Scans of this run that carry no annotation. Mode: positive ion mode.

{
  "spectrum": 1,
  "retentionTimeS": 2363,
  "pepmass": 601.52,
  "mz_values": [221.0432,313.2391,318.1821,319.2652,336.2068,341.7773,363.7161,472.0536,480.8179,548.8619,570.8445,583.3929,584.4385,592.7091],
  "intensity_values": [5.1,5.5,100.0,21.2,7.0,10.0,10.7,6.4,42.4,6.4,4.5,4.8,7.7,25.5]
}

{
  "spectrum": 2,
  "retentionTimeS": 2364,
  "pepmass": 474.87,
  "mz_values": [133.0503,164.9599,177.0239,209.0589,221.0717,243.1844,252.0869,265.0937,268.2635,295.7917,428.9665,430.6962,452.9362,466.3777],
  "intensity_values": [24.7,48.7,27.3,54.2,100.0,41.2,24.0,32.2,27.2,23.1,30.1,22.5,65.6,29.0]
}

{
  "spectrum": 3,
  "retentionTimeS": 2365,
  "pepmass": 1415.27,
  "mz_values": [1277.8210,1314.2473,1339.8132,1351.9404,1355.1094,1360.1619,1386.2638,1387.2225,1390.3586,1391.3672,1394.3361,1395.5394,1396.7109,1397.7556],
  "intensity_values": [34.2,34.9,28.8,25.3,45.7,38.7,48.7,100.0,42.2,26.9,27.6,66.2,43.1,26.9]
}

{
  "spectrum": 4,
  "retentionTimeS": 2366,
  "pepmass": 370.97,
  "mz_values": [194.8854,252.9604,259.1245,310.9814,329.0610,353.1376],
  "intensity_values": [20.4,4.4,5.1,13.1,100.0,12.8]
}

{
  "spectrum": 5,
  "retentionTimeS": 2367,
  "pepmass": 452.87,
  "mz_values": [133.0590,165.1125,177.0034,199.2411,209.0683,221.0453,243.1951,265.0898,333.8372,353.2964,376.2742,408.8463,429.0772,444.1819],
  "intensity_values": [23.2,100.0,45.3,33.5,68.0,95.7,69.9,71.0,19.8,21.6,21.2,26.6,19.9,31.3]
}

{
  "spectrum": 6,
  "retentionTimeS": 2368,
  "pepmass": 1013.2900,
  "mz_values": [291.1929,361.2129,397.3940,469.3870,485.3099,513.1915,573.3676,601.4274,617.4604,837.6408,881.1961,925.3496,968.6351,969.3604],
  "intensity_values": [59.6,26.3,39.9,63.3,45.7,45.2,50.3,36.1,34.1,33.8,64.5,75.4,26.0,100.0]
}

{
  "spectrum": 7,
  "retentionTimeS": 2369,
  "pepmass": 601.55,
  "mz_values": [221.0557,318.1516,319.3032,341.8331,357.1201,363.7940,385.6730,407.8121,472.3441,480.8750,548.8328,571.0346,584.1898,592.7997],
  "intensity_values": [7.6,100.0,26.0,13.4,7.4,14.8,9.1,6.5,7.9,62.3,7.7,10.5,8.2,36.6]
}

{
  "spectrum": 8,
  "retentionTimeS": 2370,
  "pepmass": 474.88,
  "mz_values": [132.9621,164.9500,177.0672,199.1174,209.0258,221.1125,242.9923,265.1075,290.0789,295.6994,309.1297,353.3002,385.1342,452.6956],
  "intensity_values": [17.3,57.8,36.5,48.4,29.3,100.0,55.9,34.5,37.0,23.1,17.6,21.9,23.4,38.9]
}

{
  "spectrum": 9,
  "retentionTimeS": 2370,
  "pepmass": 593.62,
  "mz_values": [177.0038,221.0639,341.1422,355.8180,377.7405,385.0938,399.3095,399.9285,450.3735,458.8469,541.0458,562.8798,576.3100,584.7999],
  "intensity_values": [8.9,17.5,10.9,28.5,31.1,13.8,11.6,25.6,21.0,96.6,23.7,11.2,24.6,100.0]
}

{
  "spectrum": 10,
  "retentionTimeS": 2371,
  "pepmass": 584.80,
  "mz_values": [177.0347,199.2120,221.0946,243.0212,355.7682,377.6646,384.9939,406.1609,428.0408,450.1779,458.8042,540.8470,562.8265,564.2414],
  "intensity_values": [20.5,16.0,28.7,12.4,26.8,14.1,31.5,19.6,12.5,91.1,100.0,24.6,33.9,16.0]
}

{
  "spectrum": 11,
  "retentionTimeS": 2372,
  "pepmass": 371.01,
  "mz_values": [195.0294,268.7419,295.0056,310.9950,328.9554,353.1049],
  "intensity_values": [19.1,4.1,4.9,15.1,100.0,9.8]
}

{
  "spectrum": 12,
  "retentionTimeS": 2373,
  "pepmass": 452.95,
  "mz_values": [132.9829,165.0364,177.0734,199.1029,209.0488,221.1708,243.0366,264.9666,309.1217,353.1781,408.9706,429.1257,430.7867,444.1028],
  "intensity_values": [61.5,94.1,58.4,64.3,69.9,100.0,52.1,55.8,24.5,31.5,43.3,43.2,48.9,39.6]
}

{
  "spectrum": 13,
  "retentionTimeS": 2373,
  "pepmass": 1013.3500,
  "mz_values": [343.1493,394.9763,399.2432,485.2725,519.2090,528.9697,643.4810,705.1459,793.5004,881.3228,925.4164,939.4365,969.3130,971.6960],
  "intensity_values": [18.2,19.9,18.9,30.9,18.0,28.4,18.0,33.9,17.5,20.0,43.3,30.2,100.0,18.2]
}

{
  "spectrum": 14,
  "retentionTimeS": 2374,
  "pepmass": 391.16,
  "mz_values": [112.9948,148.9107,166.9746,260.8014,278.9680,372.0495],
  "intensity_values": [7.1,100.0,26.0,12.0,38.1,10.4]
}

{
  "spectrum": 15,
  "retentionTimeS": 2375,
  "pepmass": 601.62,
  "mz_values": [221.0558,313.2001,318.1507,319.2209,336.2361,341.7927,357.0631,386.2292,472.3543,480.8686,549.0613,570.8057,584.2956,592.8312],
  "intensity_values": [11.1,7.7,100.0,33.4,7.3,11.6,8.8,6.2,12.3,65.8,10.7,9.5,10.2,54.9]
}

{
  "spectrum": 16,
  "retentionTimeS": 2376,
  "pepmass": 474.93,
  "mz_values": [165.0389,177.0174,199.1286,209.1025,221.0597,243.0222,273.7822,289.6971,309.0839,385.1116,429.1334,430.6608,452.8975,466.0533],
  "intensity_values": [58.1,21.8,37.8,49.8,59.8,48.2,45.5,100.0,20.6,21.1,22.9,20.2,32.9,29.2]
}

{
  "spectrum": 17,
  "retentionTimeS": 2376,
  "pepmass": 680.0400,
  "mz_values": [586.5805,615.6298,619.2307,620.5472,623.1457,627.0604,627.7163,635.0394,653.4094,657.6053,660.2800,661.2894,662.1566,663.2331],
  "intensity_values": [18.5,18.3,19.0,19.4,21.4,25.3,15.7,25.5,16.1,21.5,37.1,100.0,31.8,69.3]
}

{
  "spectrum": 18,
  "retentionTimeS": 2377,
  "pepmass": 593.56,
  "mz_values": [221.0724,243.1167,265.0468,333.7365,341.2129,355.6627,385.2467,399.7729,450.2676,458.8591,540.7625,562.9636,576.4044,584.8039],
  "intensity_values": [16.3,8.7,6.9,10.2,10.2,23.7,11.2,15.6,20.6,100.0,9.6,18.5,22.6,74.3]
}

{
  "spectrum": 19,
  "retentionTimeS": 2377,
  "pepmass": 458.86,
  "mz_values": [132.8986,177.1495,199.0322,199.8401,221.0200,243.1830,251.8153,273.9072,397.0749,406.3733,414.9803,419.3688,428.2322,450.2625],
  "intensity_values": [5.2,8.9,9.9,4.9,14.6,18.5,7.4,14.7,17.3,10.1,8.3,5.5,5.3,100.0]
}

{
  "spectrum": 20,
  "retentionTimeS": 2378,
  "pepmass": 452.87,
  "mz_values": [132.9737,165.0534,177.1184,199.2173,209.0436,221.0675,243.1840,264.9203,271.1842,311.9818,352.9996,397.0736,408.7637,443.9332],
  "intensity_values": [29.1,100.0,58.3,47.6,56.1,50.2,73.7,28.6,19.5,50.9,47.1,23.8,53.4,22.8]
}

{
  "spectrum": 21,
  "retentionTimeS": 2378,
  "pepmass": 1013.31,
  "mz_values": [291.2879,335.3128,397.0812,529.0419,617.0892,644.6414,661.0917,749.4604,821.5488,881.2786,890.4453,925.6652,969.5888,995.9578],
  "intensity_values": [22.9,40.1,35.4,17.7,100.0,16.6,22.9,37.0,14.0,17.4,33.8,55.6,61.8,29.5]
}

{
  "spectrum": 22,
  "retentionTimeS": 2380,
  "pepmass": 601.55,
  "mz_values": [221.1278,318.1479,319.1701,341.8470,363.8210,385.6871,407.6620,472.0592,480.8367,548.8008,570.8615,583.4803,584.3965,592.8295],
  "intensity_values": [13.5,100.0,37.0,17.1,17.8,19.7,11.8,13.4,78.7,12.7,11.4,11.7,16.0,53.1]
}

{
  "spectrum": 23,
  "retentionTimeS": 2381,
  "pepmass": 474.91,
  "mz_values": [132.9453,165.0414,177.0271,199.0924,208.9957,220.9674,243.1743,245.7925,264.9844,309.1965,311.6749,430.6967,452.6902,466.3506],
  "intensity_values": [46.2,93.9,68.4,100.0,75.7,68.9,74.0,49.8,40.7,40.2,39.3,42.6,29.0,50.1]
}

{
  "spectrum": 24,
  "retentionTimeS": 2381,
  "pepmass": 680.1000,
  "mz_values": [531.0255,600.4433,607.2236,618.5733,619.3779,622.1419,623.1911,633.2669,635.4377,660.7418,661.3965,662.4000,663.4506,669.9360],
  "intensity_values": [17.2,26.3,19.6,21.9,22.7,23.5,27.7,23.8,24.8,35.3,100.0,68.0,24.7,26.0]
}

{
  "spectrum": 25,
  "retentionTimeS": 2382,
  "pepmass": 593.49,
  "mz_values": [221.1258,265.0851,295.7004,333.8021,341.0330,355.7819,385.1082,399.4691,450.1257,458.8647,540.8671,563.0000,576.3957,584.8366],
  "intensity_values": [12.2,8.9,12.6,14.2,9.6,27.3,10.4,18.3,15.8,100.0,14.1,16.9,24.5,61.3]
}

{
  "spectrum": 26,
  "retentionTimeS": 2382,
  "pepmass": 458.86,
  "mz_values": [132.9631,199.0954,221.1588,252.1039,265.0639,406.2715,414.9997,428.2578,436.9302,450.1664,450.8390],
  "intensity_values": [5.5,4.6,13.0,4.4,4.2,4.6,5.6,11.3,9.3,100.0,30.9]
}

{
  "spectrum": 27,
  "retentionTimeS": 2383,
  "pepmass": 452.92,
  "mz_values": [133.0084,165.0810,177.0384,199.1191,209.1543,221.1238,243.0030,264.8887,268.2220,286.9654,290.2413,308.9970,429.0786,444.4037],
  "intensity_values": [61.0,100.0,43.9,41.5,62.8,78.5,59.0,44.8,59.7,28.5,31.5,57.8,46.8,31.9]
}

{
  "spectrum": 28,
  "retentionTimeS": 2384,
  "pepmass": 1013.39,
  "mz_values": [291.2234,353.1378,367.0415,529.2993,573.1089,617.5620,645.4136,661.5085,775.1096,793.6432,925.3870,969.4299,995.4424,1003.5189],
  "intensity_values": [72.5,60.6,35.9,53.2,49.0,82.4,37.7,41.0,59.0,34.8,61.5,44.0,38.1,100.0]
}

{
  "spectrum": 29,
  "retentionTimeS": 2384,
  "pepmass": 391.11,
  "mz_values": [113.0916,148.9274,167.0241,278.9677,372.0678],
  "intensity_values": [5.9,100.0,24.8,37.7,8.4]
}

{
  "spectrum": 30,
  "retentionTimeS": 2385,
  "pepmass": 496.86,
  "mz_values": [165.0377,177.1436,198.9993,209.0346,221.1244,243.1004,265.1430,311.7656,355.3863,385.0770,399.4737,429.0858,453.2683,474.7749],
  "intensity_values": [76.4,48.4,33.1,25.5,100.0,71.5,37.8,67.8,24.1,23.4,23.4,32.3,26.9,73.2]
}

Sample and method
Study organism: Uncultured marine microbial community
MS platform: LTQ
Material: marine particulate organic matter
Extract: intact polar lipids
Method: positive ionization, LTQ
Setting: water column depth 140 m
Title: Intact Polar Lipids from Marine Particulate Org Surface
